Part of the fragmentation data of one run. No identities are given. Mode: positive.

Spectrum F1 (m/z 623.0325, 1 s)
+, 0-10%: 559.0196, 478.9829, 457.9823, 373.9632, 351.9600, 329.9575, 309.9501, 290.9275, 289.9413, 287.9469, 125.9914
++, 10-30%: 541.0084, 475.9930, 455.9871, 415.9720, 413.9754, 393.9691, 331.9540
+++, 30-70%: 558.0156, 477.9889
++++, 70-100%: 623.0320, 540.0060

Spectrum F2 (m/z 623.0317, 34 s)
+, 0-10%: 559.0197, 541.0078, 478.9875, 457.9822, 395.9645, 353.9543, 351.9595, 329.9564, 290.9256, 289.9414, 204.9737, 125.9912
++, 10-30%: 475.9931, 455.9870, 415.9711, 413.9753, 393.9700, 331.9528
+++, 30-70%: 558.0159, 477.9889
++++, 70-100%: 623.0317, 540.0062

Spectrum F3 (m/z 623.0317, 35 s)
+, 0-10%: 478.9868, 457.9831, 395.9675, 353.9555, 351.9594, 333.9466, 309.9504, 291.9384, 290.9281, 289.9422, 269.9357
++, 10-30%: 541.0066, 475.9933, 455.9862, 415.9708, 413.9751, 393.9684, 331.9522
+++, 30-70%: 558.0168, 477.9890
++++, 70-100%: 623.0312, 540.0051

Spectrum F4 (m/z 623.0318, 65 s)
+, 0-10%: 478.9847, 457.9860, 353.9549, 351.9592, 333.9489, 291.9394, 290.9256, 289.9426, 287.9460, 245.9364, 125.9918
++, 10-30%: 558.0170, 541.0065, 475.9943, 455.9858, 415.9718, 413.9764, 393.9701, 331.9522
+++, 30-70%: 477.9891
++++, 70-100%: 623.0324, 540.0048

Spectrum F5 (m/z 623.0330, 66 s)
+, 0-10%: 559.0193, 478.9854, 457.9836, 411.9785, 353.9547, 351.9577, 329.9589, 291.9393, 290.9276, 289.9418, 287.9478
++, 10-30%: 541.0079, 475.9931, 455.9863, 415.9717, 413.9760, 393.9695, 331.9522
+++, 30-70%: 558.0163, 477.9893
++++, 70-100%: 623.0330, 540.0059

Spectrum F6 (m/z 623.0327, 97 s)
+, 0-10%: 559.0204, 478.9879, 457.9815, 395.9671, 353.9533, 290.9277, 289.9427, 287.9457, 269.9331, 125.9918
++, 10-30%: 541.0095, 475.9937, 455.9881, 415.9716, 413.9772, 393.9692, 351.9597, 331.9540
+++, 30-70%: 558.0159, 477.9886
++++, 70-100%: 623.0321, 540.0055

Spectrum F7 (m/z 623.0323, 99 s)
+, 0-10%: 559.0218, 478.9885, 457.9818, 373.9669, 353.9551, 352.9423, 351.9598, 349.9627, 290.9258, 289.9433, 287.9469
++, 10-30%: 541.0089, 475.9948, 455.9882, 415.9721, 413.9771, 393.9695, 331.9531
+++, 30-70%: 558.0168, 477.9889
++++, 70-100%: 623.0328, 540.0056

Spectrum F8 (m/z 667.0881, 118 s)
+, 0-10%: 622.9598, 540.0124, 494.0131
++, 10-30%: 623.0217, 558.0162
++++, 70-100%: 622.0308

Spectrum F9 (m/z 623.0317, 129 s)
+, 0-10%: 559.0190, 541.0090, 478.9858, 457.9847, 391.9743, 353.9553, 351.9607, 329.9567, 309.9493, 289.9422, 287.9471, 269.9361
++, 10-30%: 475.9914, 455.9854, 415.9716, 413.9754, 393.9691, 331.9528
+++, 30-70%: 558.0171, 477.9886
++++, 70-100%: 623.0317, 540.0056

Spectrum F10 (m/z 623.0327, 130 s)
+, 0-10%: 541.0073, 478.9893, 457.9839, 373.9657, 351.9585, 333.9493, 329.9550, 291.9370, 289.9417, 287.9460, 269.9383, 125.9916
++, 10-30%: 558.0176, 475.9916, 455.9862, 415.9723, 413.9751, 393.9691, 331.9530
+++, 30-70%: 477.9876
++++, 70-100%: 623.0314, 540.0050

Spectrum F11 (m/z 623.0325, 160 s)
+, 0-10%: 559.0205, 478.9886, 457.9836, 395.9625, 373.9631, 353.9548, 351.9599, 311.9454, 291.9387, 289.9424, 287.9461
++, 10-30%: 541.0051, 475.9944, 455.9861, 415.9723, 413.9748, 393.9698, 331.9524
+++, 30-70%: 558.0175, 477.9895
++++, 70-100%: 623.0318, 540.0055

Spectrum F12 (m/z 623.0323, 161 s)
+, 0-10%: 478.9887, 457.9857, 395.9680, 373.9630, 353.9535, 351.9577, 333.9463, 290.9265, 289.9408, 287.9465, 269.9361
++, 10-30%: 541.0091, 475.9930, 455.9865, 415.9726, 413.9742, 393.9687, 331.9518
+++, 30-70%: 558.0145, 477.9888
++++, 70-100%: 623.0317, 540.0058

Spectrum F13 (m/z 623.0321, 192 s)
+, 0-10%: 457.9856, 395.9653, 373.9619, 353.9556, 352.9423, 351.9593, 333.9478, 331.9530, 329.9590, 291.9394, 290.9261, 289.9422
++, 10-30%: 541.0112, 475.9921, 455.9879, 415.9731, 413.9785, 393.9693
+++, 30-70%: 558.0163, 477.9888
++++, 70-100%: 623.0332, 540.0062

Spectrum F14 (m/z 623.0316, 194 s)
+, 0-10%: 478.9890, 457.9810, 395.9663, 373.9655, 353.9533, 351.9586, 333.9467, 329.9587, 309.9499, 290.9271, 289.9445
++, 10-30%: 541.0071, 475.9912, 455.9853, 415.9722, 413.9762, 393.9681, 331.9518
+++, 30-70%: 558.0153, 477.9889
++++, 70-100%: 623.0321, 540.0044

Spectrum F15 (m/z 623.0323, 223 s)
+, 0-10%: 559.0222, 478.9882, 457.9813, 395.9662, 373.9629, 353.9533, 333.9492, 289.9430, 287.9473, 269.9347
++, 10-30%: 541.0053, 475.9945, 455.9873, 415.9704, 413.9760, 393.9680, 351.9583, 331.9523
+++, 30-70%: 558.0184, 477.9901
++++, 70-100%: 623.0312, 540.0054

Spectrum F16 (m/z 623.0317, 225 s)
+, 0-10%: 457.9812, 395.9633, 373.9654, 353.9541, 351.9598, 333.9497, 291.9376, 290.9245, 289.9415, 287.9484, 274.9330
++, 10-30%: 541.0083, 475.9927, 455.9876, 415.9701, 413.9751, 393.9691, 331.9520
+++, 30-70%: 558.0164, 477.9887
++++, 70-100%: 623.0323, 540.0063

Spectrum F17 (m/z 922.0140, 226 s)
+, 0-10%: 638.7917, 622.0173, 300.0538
++++, 70-100%: 922.0077

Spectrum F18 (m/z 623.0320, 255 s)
+, 0-10%: 559.0176, 478.9875, 457.9850, 373.9654, 353.9549, 333.9468, 329.9566, 290.9259, 289.9410, 287.9443
++, 10-30%: 541.0082, 475.9930, 455.9869, 415.9698, 413.9757, 393.9683, 351.9601, 331.9509
+++, 30-70%: 558.0172, 477.9893
++++, 70-100%: 623.0320, 540.0059

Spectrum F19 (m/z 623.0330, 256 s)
+, 0-10%: 559.0183, 478.9838, 457.9811, 416.9529, 391.9764, 353.9546, 329.9549, 290.9266, 289.9437, 269.9363
++, 10-30%: 541.0091, 475.9918, 455.9863, 415.9739, 413.9746, 393.9693, 351.9573, 331.9536
+++, 30-70%: 558.0176, 477.9897
++++, 70-100%: 623.0323, 540.0069

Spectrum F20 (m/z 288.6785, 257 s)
+, 0-10%: 272.9201, 263.9087, 224.0892, 212.1441, 211.1460, 183.1482, 179.1360, 138.0662, 125.1123, 111.0722, 105.0650, 99.0934
++, 10-30%: 252.1552, 224.1590, 206.1278, 178.1325, 116.0718
+++, 30-70%: 251.1501
++++, 70-100%: 223.1559, 110.0709

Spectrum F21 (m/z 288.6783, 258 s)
+, 0-10%: 252.1518, 235.1234, 234.1257, 233.1346, 224.1571, 212.1484, 211.1425, 183.1490, 179.1343, 166.0599, 155.0953, 138.0668, 117.0749, 111.0715, 110.0451
++, 10-30%: 206.1288, 116.0710
+++, 30-70%: 251.1501, 178.1328
++++, 70-100%: 223.1540, 110.0707

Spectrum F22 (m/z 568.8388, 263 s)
+, 0-10%: 469.2530, 440.2579, 356.2119, 353.1839, 340.2033, 294.1858, 243.1475, 239.0687, 214.0920, 213.0895, 187.1177, 186.1212, 184.9718, 183.1453, 152.0600, 110.0717
++, 10-30%: 468.2572, 339.1963, 329.1898, 231.1057, 226.1186
++++, 70-100%: 230.1139

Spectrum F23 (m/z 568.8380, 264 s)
+, 0-10%: 554.3389, 469.2487, 451.2207, 438.2623, 340.1981, 339.1535, 329.1756, 232.1172, 215.1353, 214.0883, 213.0888, 212.1048, 198.1214, 197.1341, 183.1436, 147.0772, 129.0989
++, 10-30%: 468.2440, 339.1987, 231.1146, 226.1156
++++, 70-100%: 230.1127

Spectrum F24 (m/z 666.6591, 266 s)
+, 0-10%: 624.0356, 567.2222, 548.6844, 439.1238, 423.6593, 420.0705, 377.2139, 343.1853, 341.1797, 296.1627, 286.1487, 286.1212, 261.1231, 244.0942, 233.1314, 230.0839, 217.1153, 217.0822, 203.0991
++, 10-30%: 623.0244, 244.1289
++++, 70-100%: 622.0323

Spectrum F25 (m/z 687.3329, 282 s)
+, 0-10%: 622.0339, 610.2284, 534.2050, 520.2104, 516.2244, 483.8914, 284.1256, 264.1375, 244.1219, 237.0992, 213.1066, 197.1289, 185.1021, 185.0870
++, 10-30%: 623.0344, 440.2533, 288.1172, 230.1601, 217.0737, 212.0978, 129.1021
++++, 70-100%: 229.1544

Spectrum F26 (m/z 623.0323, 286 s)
+, 0-10%: 559.0223, 457.9857, 395.9639, 373.9671, 351.9565, 333.9473, 291.9352, 290.9276, 289.9429, 269.9361, 125.9908
++, 10-30%: 541.0096, 475.9920, 455.9846, 415.9712, 413.9744, 393.9691, 331.9532
+++, 30-70%: 558.0164, 477.9881
++++, 70-100%: 623.0323, 540.0060

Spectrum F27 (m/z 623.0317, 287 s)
+, 0-10%: 559.0200, 478.9840, 457.9873, 353.9553, 352.9438, 351.9589, 329.9565, 291.9385, 290.9277, 289.9451, 287.9459
++, 10-30%: 541.0099, 475.9942, 455.9865, 415.9710, 413.9785, 393.9694, 331.9533
+++, 30-70%: 558.0160, 477.9889
++++, 70-100%: 623.0314, 540.0055

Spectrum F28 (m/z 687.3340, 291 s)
+, 0-10%: 647.3022, 623.0292, 622.0370, 601.2555, 534.2157, 497.2345, 441.2576, 419.2015, 343.2046, 309.1497, 267.1290, 186.1262, 184.1048, 183.1459, 171.0747, 167.0791
++, 10-30%: 440.2517, 288.1165, 230.1550, 217.0818, 212.1017
++++, 70-100%: 229.1546

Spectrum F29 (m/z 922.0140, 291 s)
+, 0-10%: 891.4424, 886.9026, 678.0180, 502.2284, 500.6091, 440.2549, 366.7209, 310.1266, 293.1088, 274.0888, 244.1344, 237.1430, 231.0939, 230.1099, 229.1540, 217.0751, 196.0695, 187.1071, 136.0747, 121.0242
++, 10-30%: 204.0843
++++, 70-100%: 922.0090

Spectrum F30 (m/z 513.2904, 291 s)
+, 0-10%: 456.2740, 427.2704, 358.2014, 343.1795, 306.1473, 283.1291, 247.1245, 246.1139, 217.1337, 211.0956, 181.0961, 171.1474, 152.0560, 132.1227, 124.1096
++, 10-30%: 472.2956, 455.2648, 355.1576, 342.1924, 199.1411, 120.0788
++++, 70-100%: 245.1143

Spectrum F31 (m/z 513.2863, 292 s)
+, 0-10%: 486.2720, 473.2905, 472.2936, 427.2711, 375.2406, 355.1555, 343.1852, 227.1042, 209.0880, 208.1092, 199.1425, 199.1063, 181.0942, 148.0567
++, 10-30%: 455.2660, 358.2076, 342.1786, 246.1178, 217.1302, 171.1495, 120.0787
++++, 70-100%: 245.1145

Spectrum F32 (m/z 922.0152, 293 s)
+, 0-10%: 726.3373, 677.9852, 603.0001, 580.9573, 577.9985, 465.0932, 412.1525, 360.0306, 323.1651, 318.6721, 284.1232, 283.0970, 169.1270, 165.0759, 155.0773, 146.0964, 136.0733, 121.0337, 120.0799, 97.0943
++, 10-30%: 274.0914
++++, 70-100%: 922.0137

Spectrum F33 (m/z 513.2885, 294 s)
+, 0-10%: 458.2639, 457.2854, 427.2002, 375.2262, 306.1363, 302.1834, 283.1239, 244.1404, 195.1122, 126.0517, 101.0721
++, 10-30%: 472.2939, 456.2824, 455.2643, 427.2697, 358.2072, 342.1795, 246.1153, 217.1305, 199.1436, 171.1460
++++, 70-100%: 245.1124

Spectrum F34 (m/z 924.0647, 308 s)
+, 0-10%: 366.1472, 304.0777, 303.0676, 301.0312, 292.0988, 279.0924, 274.0889, 244.1262, 230.1136, 204.0813
++, 10-30%: 922.0106, 302.0724
++++, 70-100%: 301.0729

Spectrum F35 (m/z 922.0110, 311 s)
+, 0-10%: 797.6464, 769.6880, 767.2415, 675.2395, 649.6218, 531.2897, 467.2725, 464.1710, 314.1028, 256.0822, 245.1056, 229.1564, 217.1132, 186.0790, 179.0484, 166.0643, 158.1217, 156.0812, 145.0608
++, 10-30%: 301.0710, 274.0932
++++, 70-100%: 922.0109

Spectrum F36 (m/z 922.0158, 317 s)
+, 0-10%: 679.4077, 677.9925, 622.0320, 498.2580, 440.2498, 398.2152, 384.0808, 346.0892, 292.1016, 275.0909, 244.1167, 229.1577, 227.1085, 215.0523, 197.0925, 184.0602, 179.0323, 177.0483, 138.0568, 136.0795
++, 10-30%: 274.0894
++++, 70-100%: 922.0088

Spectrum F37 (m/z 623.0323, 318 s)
+, 0-10%: 478.9899, 457.9826, 395.9653, 353.9547, 352.9422, 351.9582, 331.9514, 291.9381, 289.9429, 287.9474, 269.9351, 125.9922
++, 10-30%: 541.0084, 475.9932, 455.9878, 415.9713, 413.9750, 393.9698
+++, 30-70%: 558.0175, 477.9889
++++, 70-100%: 623.0326, 540.0059

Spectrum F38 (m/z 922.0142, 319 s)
+, 0-10%: 703.7015, 646.9254, 540.2798, 307.1200, 303.0866, 245.1118, 244.1299, 230.1120, 229.1556, 217.0874, 215.1388, 204.0855, 179.0305, 178.0513, 176.0248, 173.1018, 158.9622, 152.0587, 126.0554, 123.0509
++, 10-30%: 274.0940
++++, 70-100%: 922.0111

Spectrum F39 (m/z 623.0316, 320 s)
+, 0-10%: 478.9892, 457.9840, 395.9644, 373.9626, 353.9584, 351.9619, 333.9478, 329.9587, 291.9354, 289.9401, 269.9388
++, 10-30%: 541.0092, 475.9939, 455.9880, 415.9730, 413.9777, 393.9698, 331.9521
+++, 30-70%: 558.0163, 477.9893
++++, 70-100%: 623.0320, 540.0060

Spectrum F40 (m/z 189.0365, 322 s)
+, 0-10%: 187.0809, 149.0422, 118.9683, 116.0459, 101.9635
++, 10-30%: 167.0528, 162.0532, 151.0229, 133.0121
++++, 70-100%: 169.0341

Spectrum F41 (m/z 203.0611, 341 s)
+, 0-10%: 197.9677, 187.0425, 170.0831, 158.0729, 155.0620, 145.0744, 138.9868, 105.0703
++, 10-30%: 188.0359, 163.0295
++++, 70-100%: 203.0636

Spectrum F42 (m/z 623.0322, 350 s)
+, 0-10%: 478.9876, 457.9858, 373.9677, 353.9564, 351.9629, 333.9485, 329.9541, 311.9441, 290.9315, 289.9442, 287.9451
++, 10-30%: 541.0072, 475.9932, 455.9882, 415.9717, 413.9757, 393.9700, 331.9526
+++, 30-70%: 558.0158, 477.9888
++++, 70-100%: 623.0323, 540.0072

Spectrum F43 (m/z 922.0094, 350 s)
+, 0-10%: 534.2175, 520.1556, 301.1322, 244.9958, 242.1561, 238.0710, 227.1332, 215.0495, 195.1127, 186.0709, 157.0590, 151.0560, 147.0733, 144.0651, 138.0536
++, 10-30%: 292.1031, 256.0822, 204.0863, 167.0315
+++, 30-70%: 274.0933, 229.1555
++++, 70-100%: 922.0071

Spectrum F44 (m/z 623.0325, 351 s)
+, 0-10%: 478.9882, 457.9778, 373.9679, 353.9551, 351.9583, 333.9438, 311.9438, 291.9348, 290.9253, 125.9911
++, 10-30%: 541.0123, 475.9929, 455.9865, 415.9737, 413.9755, 393.9703, 331.9516, 289.9435
+++, 30-70%: 558.0177, 477.9908
++++, 70-100%: 623.0323, 540.0063

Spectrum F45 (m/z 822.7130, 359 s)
+, 0-10%: 384.2327, 256.0869, 232.0860, 186.0734, 179.0348, 155.0840
++, 10-30%: 791.4201, 790.4293, 628.3530, 627.3566, 495.1816, 366.1379, 275.0911, 244.1287, 230.1129, 229.1510, 214.0708, 167.0314
+++, 30-70%: 383.2256, 292.1023, 204.0843
++++, 70-100%: 274.0902

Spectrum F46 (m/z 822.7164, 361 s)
+, 0-10%: 791.4195, 790.4025, 728.3976, 627.3439, 495.1799, 384.2271, 293.1091, 286.1781, 245.1129, 230.1110, 215.0549, 214.0702, 179.0255, 167.0346
++, 10-30%: 383.2296, 292.0986, 275.0995, 229.1517, 197.0455, 186.0749
+++, 30-70%: 204.0857
++++, 70-100%: 274.0905

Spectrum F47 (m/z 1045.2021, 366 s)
+, 0-10%: 1024.3597, 928.5029, 927.5145, 821.1012, 455.2189, 346.1932, 345.1846, 344.1072, 245.1025, 229.1561, 227.0942, 215.1393, 197.0464
++, 10-30%: 926.4830, 583.3322, 366.1324, 275.1040, 204.0852, 186.0741
+++, 30-70%: 344.1815, 292.1008
++++, 70-100%: 274.0928

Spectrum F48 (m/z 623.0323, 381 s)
+, 0-10%: 559.0229, 478.9929, 457.9842, 395.9651, 373.9631, 353.9561, 351.9615, 291.9345, 290.9234, 289.9407, 287.9477
++, 10-30%: 541.0090, 475.9910, 455.9870, 415.9708, 413.9750, 393.9697, 331.9539
+++, 30-70%: 558.0162, 477.9888
++++, 70-100%: 623.0298, 540.0048

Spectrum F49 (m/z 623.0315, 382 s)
+, 0-10%: 559.0191, 494.0029, 478.9921, 457.9861, 353.9543, 309.9499, 290.9251, 289.9412, 287.9449, 125.9908
++, 10-30%: 541.0128, 475.9929, 455.9847, 415.9717, 413.9771, 393.9689, 351.9592, 331.9529
+++, 30-70%: 558.0148, 477.9883
++++, 70-100%: 623.0316, 540.0061

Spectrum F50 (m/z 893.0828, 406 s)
+, 0-10%: 838.4548, 772.3996, 728.3933, 455.2630, 365.2215, 290.1335, 256.0807, 244.1167, 215.0605, 197.0442, 184.0598, 167.0324
++, 10-30%: 594.3226, 344.1840, 292.1015, 275.0948, 231.1120, 205.0902, 186.0751
+++, 30-70%: 230.1131, 204.0874
++++, 70-100%: 274.0926

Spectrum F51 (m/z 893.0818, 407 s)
+, 0-10%: 728.4001, 609.3431, 595.3289, 594.3264, 366.1501, 365.2072, 337.2267, 231.1132, 197.0466, 154.0497, 121.0277
++, 10-30%: 838.4329, 344.1816, 275.0911, 256.0824, 205.0905, 204.0839, 186.0755, 167.0345
+++, 30-70%: 292.1007, 230.1138
++++, 70-100%: 274.0929

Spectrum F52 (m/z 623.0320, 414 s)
+, 0-10%: 478.9948, 457.9748, 416.9582, 395.9674, 351.9595, 333.9518, 331.9544, 329.9570, 311.9431, 291.9381, 289.9415, 287.9440
++, 10-30%: 541.0073, 475.9924, 455.9859, 415.9730, 413.9745, 393.9701
+++, 30-70%: 558.0170, 477.9879
++++, 70-100%: 623.0319, 540.0056

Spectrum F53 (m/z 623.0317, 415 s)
+, 0-10%: 559.0193, 457.9826, 354.9464, 353.9562, 351.9588, 333.9506, 331.9550, 311.9466, 290.9255, 289.9429, 287.9529, 125.9919
++, 10-30%: 558.0178, 541.0057, 475.9897, 455.9860, 415.9703, 413.9763, 393.9712
+++, 30-70%: 477.9870
++++, 70-100%: 623.0311, 540.0042

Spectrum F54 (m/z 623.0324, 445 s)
+, 0-10%: 559.0193, 478.9853, 411.9847, 395.9647, 391.9798, 373.9590, 351.9599, 331.9536, 291.9386, 289.9420, 287.9491, 269.9349
++, 10-30%: 541.0087, 475.9922, 455.9875, 415.9729, 413.9752, 393.9698
+++, 30-70%: 558.0170, 477.9906
++++, 70-100%: 623.0327, 540.0068

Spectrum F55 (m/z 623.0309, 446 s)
+, 0-10%: 559.0215, 478.9870, 457.9873, 413.9758, 373.9649, 353.9582, 351.9569, 331.9601, 291.9395, 290.9240, 289.9443, 287.9466, 274.9301
++, 10-30%: 541.0130, 475.9921, 455.9851, 415.9717, 393.9726
+++, 30-70%: 558.0159, 477.9878
++++, 70-100%: 623.0316, 540.0046

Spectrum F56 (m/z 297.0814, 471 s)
+, 0-10%: 268.9671, 164.1173, 133.0913
++, 10-30%: 285.0309, 282.0512, 281.0457, 269.0027, 267.9979, 265.0203, 248.9916, 227.0194, 225.0476, 149.1367
+++, 30-70%: 284.0297, 266.9980
++++, 70-100%: 283.0300

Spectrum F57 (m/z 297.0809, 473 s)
+, 0-10%: 286.0243, 266.0226, 254.2932, 250.1657, 247.0026, 223.0253, 161.0936, 136.0733, 125.0722
++, 10-30%: 282.0565, 281.0473, 267.9969, 265.0203, 248.9838, 229.0002, 227.0181, 226.0432
+++, 30-70%: 285.0288, 284.0289, 266.9986
++++, 70-100%: 283.0272, 225.0423

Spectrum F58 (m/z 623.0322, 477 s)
+, 0-10%: 559.0145, 478.9851, 457.9793, 395.9670, 373.9621, 333.9494, 329.9571, 289.9435, 269.9372, 247.9293
++, 10-30%: 541.0071, 475.9940, 455.9859, 415.9715, 413.9751, 393.9706, 351.9622, 331.9522
+++, 30-70%: 558.0183, 477.9861
++++, 70-100%: 623.0330, 540.0051

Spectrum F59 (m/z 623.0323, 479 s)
+, 0-10%: 559.0148, 478.9843, 457.9840, 395.9657, 353.9528, 351.9579, 349.9611, 331.9530, 269.9353, 247.9317, 204.9724
++, 10-30%: 541.0046, 475.9925, 455.9865, 415.9712, 413.9728, 393.9695, 289.9413
+++, 30-70%: 558.0171, 477.9895
++++, 70-100%: 623.0325, 540.0046

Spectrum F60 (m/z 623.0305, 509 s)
+, 0-10%: 559.0164, 478.9926, 476.9921, 457.9799, 395.9663, 353.9545, 291.9357, 290.9260, 289.9434, 245.9360
++, 10-30%: 541.0066, 475.9938, 455.9858, 415.9722, 413.9745, 393.9698, 351.9585, 331.9536
+++, 30-70%: 558.0143, 477.9897
++++, 70-100%: 623.0305, 540.0065

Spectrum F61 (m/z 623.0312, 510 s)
+, 0-10%: 559.0207, 478.9848, 395.9721, 373.9619, 353.9566, 333.9499, 329.9550, 289.9434, 287.9485, 204.9711
++, 10-30%: 541.0108, 475.9921, 455.9866, 415.9725, 413.9763, 393.9675, 351.9616, 331.9548
+++, 30-70%: 558.0178, 477.9876
++++, 70-100%: 623.0325, 540.0054

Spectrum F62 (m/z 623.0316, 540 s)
+, 0-10%: 559.0148, 478.9828, 457.9827, 395.9643, 391.9768, 329.9565, 291.9390, 290.9260, 289.9411, 269.9347
++, 10-30%: 558.0131, 541.0070, 475.9957, 455.9851, 415.9725, 413.9762, 393.9713, 351.9594, 331.9517
+++, 30-70%: 477.9878
++++, 70-100%: 623.0335, 540.0067

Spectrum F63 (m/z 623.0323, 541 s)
+, 0-10%: 559.0224, 478.9874, 457.9834, 373.9623, 351.9582, 329.9558, 291.9394, 289.9423, 287.9460, 269.9362, 247.9321
++, 10-30%: 541.0063, 475.9917, 455.9848, 415.9705, 413.9761, 393.9702, 331.9513
+++, 30-70%: 558.0148, 477.9884
++++, 70-100%: 623.0313, 540.0067

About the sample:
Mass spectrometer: maXis
This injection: method: C18 reversed phase, ESI positive, maXis Q-TOF; run type: blank
Dataset: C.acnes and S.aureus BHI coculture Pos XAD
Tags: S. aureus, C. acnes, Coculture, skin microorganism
